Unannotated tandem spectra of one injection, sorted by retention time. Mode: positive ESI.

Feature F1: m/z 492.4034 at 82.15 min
417.123[109], 432.349[171], 434.331[277], 446.467[231], 447.421[705], 463.133[146], 474.377[999], 475.335[680], 483.744[223], 484.433[111]

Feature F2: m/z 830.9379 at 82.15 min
184.073[14], 830.940[999]

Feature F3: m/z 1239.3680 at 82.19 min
282.334[588], 910.105[851], 911.763[629], 997.671[636], 1104.350[564], 1107.129[595], 1203.860[686], 1208.226[721], 1209.493[686], 1222.486[999]

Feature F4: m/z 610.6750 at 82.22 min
281.073[90], 297.115[98], 355.006[999], 356.063[306], 371.200[76], 553.449[76], 591.720[663], 592.891[701], 593.799[164]

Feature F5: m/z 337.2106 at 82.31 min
123.101[113], 153.190[120], 177.199[119], 198.098[86], 226.277[138], 263.184[93], 266.172[110], 278.298[136], 295.032[128], 319.384[999]

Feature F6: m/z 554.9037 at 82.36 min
270.338[39], 298.262[44], 354.404[35], 470.313[68], 494.381[35], 497.058[48], 509.392[35], 536.614[178], 537.786[999], 538.631[32]

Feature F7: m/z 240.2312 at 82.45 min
123.153[337], 136.112[108], 141.061[253], 178.938[160], 180.200[610], 181.019[837], 182.088[999], 194.245[719], 222.267[282], 223.177[609]

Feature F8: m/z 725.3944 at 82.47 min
333.401[230], 340.029[174], 362.329[148], 364.264[255], 365.220[289], 608.791[999], 627.639[291], 666.537[418], 707.768[319], 708.479[400]

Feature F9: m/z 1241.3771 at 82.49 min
421.508[261], 636.401[251], 835.867[668], 1058.227[215], 1138.722[476], 1213.481[561], 1216.513[354], 1220.823[526], 1223.169[999], 1224.498[819]

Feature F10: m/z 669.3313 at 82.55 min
137.027[28], 277.324[96], 295.305[576], 312.337[29], 339.979[212], 436.223[51], 552.677[286], 649.101[39], 650.737[133], 652.246[999]

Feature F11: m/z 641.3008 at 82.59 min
267.333[390], 339.995[233], 415.883[44], 439.307[33], 524.726[65], 583.413[53], 585.169[40], 594.745[33], 623.255[199], 624.381[999]

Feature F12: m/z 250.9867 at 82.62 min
176.051[22], 223.976[197], 241.987[654], 250.987[999]

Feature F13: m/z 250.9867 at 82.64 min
140.173[144], 149.068[269], 174.991[170], 177.188[69], 180.076[106], 191.199[377], 209.153[65], 215.238[132], 233.184[999], 234.124[156]

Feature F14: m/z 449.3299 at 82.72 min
149.078[74], 151.111[43], 289.196[390], 290.175[999], 291.200[968], 307.279[127], 308.279[320], 309.225[327], 371.236[41], 431.453[95]

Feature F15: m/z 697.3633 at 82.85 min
311.347[116], 340.087[309], 551.024[99], 580.687[370], 599.572[71], 637.436[139], 641.503[71], 678.998[207], 680.164[999], 680.889[85]

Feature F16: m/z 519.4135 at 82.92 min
393.220[264], 401.374[399], 415.198[207], 460.395[232], 461.294[390], 472.406[230], 483.214[199], 501.570[999], 502.384[805], 503.178[226]

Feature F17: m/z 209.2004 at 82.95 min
139.148[73], 148.975[999], 167.041[512], 168.112[24], 182.217[70], 191.031[739]

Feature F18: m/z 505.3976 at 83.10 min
421.306[126], 428.262[198], 443.206[150], 445.188[269], 446.247[184], 447.434[274], 478.147[129], 487.398[807], 488.450[273], 497.132[999]

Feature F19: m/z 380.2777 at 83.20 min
135.088[126], 240.289[184], 309.289[126], 320.263[273], 322.313[188], 324.276[138], 336.225[120], 338.158[151], 362.233[999], 363.269[651]

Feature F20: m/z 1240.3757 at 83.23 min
279.266[686], 439.102[464], 521.513[471], 604.560[999], 840.911[797], 930.996[823], 1122.951[792], 1220.179[694], 1222.639[655], 1223.283[520]

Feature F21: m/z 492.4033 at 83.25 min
168.127[221], 175.222[229], 434.267[731], 435.279[198], 442.015[501], 447.443[787], 473.282[233], 474.485[999], 475.423[624], 483.928[271]

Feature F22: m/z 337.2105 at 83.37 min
223.017[290], 235.180[233], 263.199[182], 266.252[190], 281.148[133], 299.242[129], 303.085[132], 310.311[139], 319.319[999], 320.390[274]

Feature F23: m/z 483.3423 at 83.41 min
329.284[457], 343.300[221], 399.151[315], 425.242[340], 441.414[364], 448.392[313], 465.304[732], 466.300[999], 467.449[243], 475.445[294]

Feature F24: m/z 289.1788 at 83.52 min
105.084[97], 106.137[999], 107.064[305], 165.824[147], 177.100[115], 229.106[660], 230.002[126], 243.217[134], 262.020[148], 271.253[521]

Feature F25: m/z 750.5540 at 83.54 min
361.287[324], 364.346[906], 387.362[346], 390.230[999], 565.582[187], 609.569[153], 653.867[150], 712.522[193], 732.659[790], 733.871[290]

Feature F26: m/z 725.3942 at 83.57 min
340.096[218], 351.358[723], 364.265[477], 365.313[319], 608.749[988], 627.614[247], 666.441[999], 706.883[193], 707.909[442], 708.562[456]

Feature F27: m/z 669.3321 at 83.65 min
277.327[153], 283.254[88], 295.237[759], 311.275[89], 339.989[246], 436.136[57], 552.634[390], 650.533[138], 651.691[412], 652.377[999]

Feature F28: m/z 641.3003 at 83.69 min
249.310[46], 267.294[672], 283.321[115], 284.321[54], 340.057[180], 385.393[36], 524.792[117], 622.698[39], 623.616[205], 624.275[999]

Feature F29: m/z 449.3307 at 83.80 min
141.171[746], 143.188[181], 149.142[82], 150.090[78], 289.158[256], 290.188[941], 291.189[999], 307.320[108], 308.316[371], 309.299[339]

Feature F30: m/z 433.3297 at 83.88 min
85.093[477], 99.106[183], 127.131[616], 141.143[802], 149.070[219], 275.037[999], 289.118[888], 293.159[260], 307.281[250], 320.951[86]

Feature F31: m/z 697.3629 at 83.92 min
323.301[836], 340.048[239], 552.654[62], 577.659[51], 580.704[398], 599.912[110], 639.958[58], 678.189[62], 679.598[296], 680.393[999]

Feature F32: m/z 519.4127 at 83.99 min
239.134[251], 349.005[254], 405.459[248], 445.267[255], 459.407[583], 461.284[558], 473.700[249], 476.431[249], 501.468[999], 502.522[608]

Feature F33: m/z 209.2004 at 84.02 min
149.009[999], 167.068[483], 191.034[927]

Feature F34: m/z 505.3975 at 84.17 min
385.311[240], 393.366[184], 420.362[278], 421.240[132], 445.219[637], 446.250[178], 447.455[479], 487.509[561], 488.458[374], 497.140[999]

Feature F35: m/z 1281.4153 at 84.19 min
393.450[311], 430.276[476], 845.619[245], 982.862[414], 997.917[289], 1196.924[447], 1258.553[408], 1263.404[328], 1264.449[999], 1279.389[312]

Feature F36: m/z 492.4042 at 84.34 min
270.254[288], 271.109[139], 380.228[115], 406.999[121], 432.767[219], 446.656[158], 447.430[999], 450.550[179], 474.534[789], 475.328[404]

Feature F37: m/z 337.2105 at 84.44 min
151.197[135], 193.225[178], 237.231[109], 263.287[287], 279.096[138], 280.146[109], 281.180[162], 297.142[144], 319.340[999], 320.257[605]

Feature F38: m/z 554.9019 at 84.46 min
270.324[78], 301.320[36], 455.270[35], 470.404[110], 494.515[43], 495.444[35], 496.369[37], 536.639[205], 537.774[999], 538.547[72]

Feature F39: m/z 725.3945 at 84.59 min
340.081[265], 351.392[866], 362.341[143], 365.244[236], 608.844[999], 627.646[275], 666.563[848], 707.472[550], 708.456[693], 717.049[97]

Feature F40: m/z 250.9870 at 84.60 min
153.070[34], 167.993[34], 176.052[20], 223.976[237], 233.035[21], 241.987[999], 250.987[508]

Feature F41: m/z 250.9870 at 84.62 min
123.144[133], 140.177[177], 167.114[201], 175.127[233], 176.067[147], 181.147[161], 191.115[344], 208.972[180], 215.229[215], 233.245[999]

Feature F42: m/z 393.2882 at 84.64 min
149.061[777], 150.064[320], 151.145[262], 166.948[91], 167.899[137], 279.094[160], 280.144[353], 281.240[999], 333.305[160], 376.288[895]

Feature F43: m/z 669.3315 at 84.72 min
277.333[68], 283.336[42], 295.239[660], 301.111[35], 339.952[309], 356.037[33], 552.667[284], 609.714[51], 651.076[239], 652.244[999]

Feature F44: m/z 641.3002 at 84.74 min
249.266[36], 267.185[467], 340.020[200], 444.165[36], 524.566[74], 581.321[60], 583.453[49], 622.489[172], 623.638[434], 624.274[999]

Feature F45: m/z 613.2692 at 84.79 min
340.181[190], 355.037[178], 357.164[210], 358.242[103], 496.845[107], 498.516[101], 594.681[141], 595.635[292], 596.349[999], 597.302[108]

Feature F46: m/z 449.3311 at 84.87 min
141.123[824], 142.144[698], 289.073[393], 290.145[719], 291.167[999], 308.276[251], 309.160[308], 390.182[58], 431.476[133], 432.463[100]

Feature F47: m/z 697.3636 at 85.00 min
305.374[208], 311.235[190], 323.318[854], 340.111[312], 552.737[94], 580.741[213], 599.650[111], 678.849[154], 679.748[252], 680.439[999]

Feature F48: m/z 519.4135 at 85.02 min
149.006[203], 459.211[363], 461.321[777], 473.535[197], 484.490[233], 492.358[450], 501.598[999], 502.458[328], 503.361[413], 503.997[226]

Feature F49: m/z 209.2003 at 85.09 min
149.004[999], 166.990[510], 182.196[122], 190.983[803]

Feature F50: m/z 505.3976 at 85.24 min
241.076[220], 406.466[252], 431.775[325], 445.035[681], 445.994[386], 447.127[470], 448.093[380], 487.589[958], 488.582[999], 496.670[489]

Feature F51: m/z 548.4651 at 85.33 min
313.300[350], 357.399[171], 408.124[187], 409.129[134], 411.123[157], 489.929[373], 490.656[317], 513.427[149], 530.662[694], 531.659[999]

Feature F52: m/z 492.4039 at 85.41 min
270.275[211], 357.209[155], 407.036[141], 433.447[126], 447.297[999], 454.294[95], 474.320[639], 475.245[258], 483.456[120], 484.678[217]

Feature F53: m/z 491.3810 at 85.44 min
270.334[169], 273.763[165], 407.251[113], 431.327[249], 433.085[357], 435.393[194], 464.544[205], 473.516[534], 474.367[999], 483.238[353]

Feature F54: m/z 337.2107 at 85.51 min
237.189[177], 249.203[100], 253.202[99], 259.166[86], 277.293[358], 280.135[103], 281.190[170], 295.267[151], 319.267[999], 320.353[256]

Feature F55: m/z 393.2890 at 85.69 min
113.130[222], 149.113[376], 150.074[351], 151.092[217], 169.063[135], 279.312[131], 280.232[416], 281.160[617], 375.324[400], 376.344[999]

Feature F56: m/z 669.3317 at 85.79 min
277.310[110], 295.314[663], 340.042[286], 436.018[36], 469.438[37], 550.866[46], 552.596[163], 650.252[53], 651.148[137], 652.300[999]

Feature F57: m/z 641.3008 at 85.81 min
249.270[70], 267.336[514], 340.098[280], 524.630[48], 580.701[31], 581.530[71], 607.179[77], 622.381[67], 623.749[710], 624.373[999]

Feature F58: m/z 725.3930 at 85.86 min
340.058[246], 351.349[827], 364.411[241], 365.183[162], 608.775[722], 627.736[473], 666.607[999], 706.752[158], 707.952[349], 708.563[440]

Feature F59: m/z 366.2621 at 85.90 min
113.017[323], 130.849[308], 132.991[360], 197.059[999], 197.910[417], 217.140[420], 366.259[719]

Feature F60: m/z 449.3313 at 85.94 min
85.105[594], 86.084[192], 143.154[194], 149.027[115], 289.207[450], 290.203[999], 291.194[946], 308.294[322], 309.222[521], 431.303[171]

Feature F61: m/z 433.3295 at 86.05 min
99.100[189], 127.122[746], 141.114[892], 149.059[230], 275.134[999], 289.098[945], 293.211[292], 307.176[289], 320.980[84], 433.325[80]

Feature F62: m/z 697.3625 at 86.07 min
305.373[228], 311.325[90], 312.310[56], 323.329[865], 339.876[174], 552.745[64], 580.646[118], 611.715[47], 678.639[124], 680.096[999]

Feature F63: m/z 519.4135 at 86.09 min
287.153[452], 293.299[315], 431.451[378], 433.884[440], 444.521[349], 459.167[846], 460.251[340], 461.013[561], 475.201[481], 502.460[999]

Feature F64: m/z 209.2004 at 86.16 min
139.167[76], 149.014[999], 167.041[480], 191.018[712]

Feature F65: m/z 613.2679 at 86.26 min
239.235[241], 340.035[186], 356.308[82], 357.118[77], 358.109[116], 528.163[101], 586.397[73], 594.687[96], 595.660[138], 596.298[999]

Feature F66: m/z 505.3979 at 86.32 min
281.976[228], 298.246[232], 369.875[194], 379.386[180], 421.278[320], 445.167[267], 447.468[225], 487.910[999], 496.087[227], 497.436[949]

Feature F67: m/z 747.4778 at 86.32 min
160.009[65], 184.073[999], 185.076[91], 419.945[73], 463.216[148], 465.235[85], 557.768[58], 609.622[67], 744.794[61], 747.473[117]

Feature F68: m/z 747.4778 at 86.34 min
184.081[54], 301.124[219], 469.295[999], 606.628[155], 649.616[24], 687.664[40], 704.612[37], 729.291[35], 730.032[32]

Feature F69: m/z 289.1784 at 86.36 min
89.087[141], 105.098[124], 106.104[999], 171.137[110], 229.205[306], 230.142[143], 247.151[567], 248.241[112], 271.158[277], 272.098[252]

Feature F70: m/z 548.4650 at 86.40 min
264.269[202], 313.365[203], 409.163[215], 461.252[266], 464.370[198], 488.565[328], 489.301[320], 503.603[177], 530.567[999], 531.426[852]

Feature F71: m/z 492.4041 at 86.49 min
270.250[715], 294.301[158], 357.191[234], 404.351[261], 434.374[255], 447.369[999], 454.342[163], 474.242[605], 475.337[405], 484.103[424]

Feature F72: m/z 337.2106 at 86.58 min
222.202[135], 225.136[147], 263.258[158], 277.247[163], 295.255[220], 301.252[157], 302.344[193], 319.229[999], 320.229[251], 335.235[155]

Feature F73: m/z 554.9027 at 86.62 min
270.310[39], 297.300[41], 354.356[46], 440.290[43], 469.492[69], 470.414[149], 519.686[61], 536.662[137], 537.774[999], 538.466[101]

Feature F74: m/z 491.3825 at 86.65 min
270.312[859], 295.231[310], 379.083[259], 432.168[317], 433.262[439], 434.305[317], 435.308[514], 462.258[324], 473.361[809], 474.280[999]

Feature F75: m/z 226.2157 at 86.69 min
123.071[191], 137.996[235], 140.122[272], 141.178[260], 166.166[378], 169.203[605], 180.216[634], 193.230[259], 208.155[999], 209.210[415]

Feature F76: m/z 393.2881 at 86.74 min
149.050[431], 150.048[374], 151.001[236], 167.137[89], 279.253[115], 280.270[263], 281.256[474], 357.359[77], 375.432[342], 376.275[999]

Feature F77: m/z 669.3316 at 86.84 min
277.337[112], 295.262[515], 312.318[35], 339.975[163], 436.034[70], 552.669[129], 609.559[40], 611.235[42], 650.565[77], 652.204[999]

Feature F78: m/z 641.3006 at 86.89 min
249.198[32], 283.334[30], 305.340[32], 340.070[165], 386.415[38], 465.337[31], 524.854[42], 557.175[34], 622.629[102], 624.293[999]

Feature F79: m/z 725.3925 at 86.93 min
333.411[170], 339.984[294], 351.416[769], 364.429[395], 365.408[285], 608.690[689], 627.678[308], 666.628[999], 707.561[482], 708.471[328]

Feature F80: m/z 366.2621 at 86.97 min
109.023[432], 130.031[390], 138.016[374], 197.059[999], 248.040[350], 251.827[467], 321.296[682], 360.372[433]

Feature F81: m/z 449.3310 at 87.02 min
85.116[399], 143.161[175], 150.052[135], 289.144[550], 290.157[946], 291.133[999], 308.220[259], 309.265[557], 431.481[210], 432.385[89]

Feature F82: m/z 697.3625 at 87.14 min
305.349[273], 311.324[212], 323.376[748], 340.178[333], 552.660[98], 573.610[109], 580.757[88], 599.645[79], 679.108[106], 680.253[999]

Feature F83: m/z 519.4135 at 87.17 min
195.172[281], 432.529[345], 434.081[246], 443.417[276], 448.487[399], 458.929[209], 475.005[198], 501.482[999], 502.400[480], 503.430[217]

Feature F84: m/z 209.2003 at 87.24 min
139.116[204], 140.062[20], 149.020[999], 167.149[603], 182.169[400], 191.066[788]

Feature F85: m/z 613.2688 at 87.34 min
340.060[78], 356.246[95], 357.369[99], 385.780[117], 473.968[103], 528.184[98], 529.048[102], 553.491[131], 594.792[201], 596.162[999]

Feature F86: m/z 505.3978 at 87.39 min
282.211[151], 318.883[211], 361.136[165], 368.993[164], 377.218[152], 383.184[156], 406.284[170], 445.184[348], 487.466[999], 497.158[178]

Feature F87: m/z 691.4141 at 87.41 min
239.258[76], 301.175[112], 404.685[76], 413.320[999], 606.274[201], 634.661[98], 644.626[87], 655.778[80], 673.628[212], 674.469[385]

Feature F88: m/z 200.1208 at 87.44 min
69.072[124], 74.066[271], 100.120[278], 103.121[983], 142.174[134], 154.151[999], 156.916[183], 158.133[123], 158.990[151], 183.172[598]

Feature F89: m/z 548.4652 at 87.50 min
167.931[165], 343.305[189], 436.253[164], 462.141[263], 489.325[247], 503.384[218], 512.345[166], 513.334[165], 530.496[999], 531.624[641]

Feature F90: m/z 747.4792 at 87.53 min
95.067[51], 184.073[999], 185.075[92], 356.909[58], 483.336[58], 532.938[67], 589.376[57], 747.490[378]

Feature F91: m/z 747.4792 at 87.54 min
184.123[864], 301.157[436], 463.355[848], 469.296[571], 606.709[999], 649.458[357], 687.775[674], 704.706[679], 716.205[285], 730.666[355]

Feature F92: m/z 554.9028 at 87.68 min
296.331[417], 297.333[999], 298.337[518], 301.328[154], 351.719[79], 493.684[79], 526.854[93], 536.603[500], 537.545[70], 537.601[84]

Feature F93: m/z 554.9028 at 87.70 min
267.324[47], 298.347[267], 302.265[53], 387.342[48], 415.174[48], 495.461[44], 497.408[44], 536.667[999], 537.782[323], 538.766[46]

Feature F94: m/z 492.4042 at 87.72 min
270.297[497], 271.210[751], 307.177[411], 337.014[330], 381.786[281], 433.316[459], 433.956[404], 447.443[493], 462.802[295], 474.365[999]

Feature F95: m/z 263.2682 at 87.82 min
109.105[220], 132.916[199], 134.121[107], 150.190[127], 153.159[161], 165.200[74], 177.097[99], 202.941[105], 220.225[203], 245.212[999]

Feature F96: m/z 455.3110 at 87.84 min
315.162[163], 329.221[282], 371.446[69], 395.482[71], 397.118[73], 411.380[52], 423.688[58], 437.326[150], 438.161[55], 455.310[999]

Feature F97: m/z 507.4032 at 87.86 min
225.018[228], 257.136[205], 282.756[258], 333.399[236], 349.270[186], 447.326[480], 449.321[225], 451.206[223], 489.427[999], 490.381[247]

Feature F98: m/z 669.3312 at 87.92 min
283.279[220], 295.281[490], 325.346[226], 340.083[277], 456.364[223], 550.912[260], 551.523[295], 610.908[238], 650.689[302], 652.408[999]

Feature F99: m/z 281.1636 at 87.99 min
134.070[195], 141.169[154], 196.185[171], 207.007[366], 211.196[362], 221.237[235], 235.173[201], 254.187[150], 263.113[999], 264.092[544]

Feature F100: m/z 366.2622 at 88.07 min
197.200[671], 274.014[388], 278.814[307], 302.988[207], 320.395[252], 321.309[999], 322.269[301], 348.305[726], 349.417[401], 366.259[959]

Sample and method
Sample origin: Homo sapiens
MS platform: LTQ Orbitrap Velos
Treatment: icMERS-CoV infection
Material: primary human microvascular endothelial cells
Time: 12 h
Extract: MPLEx chloroform phase (lipids)
Method: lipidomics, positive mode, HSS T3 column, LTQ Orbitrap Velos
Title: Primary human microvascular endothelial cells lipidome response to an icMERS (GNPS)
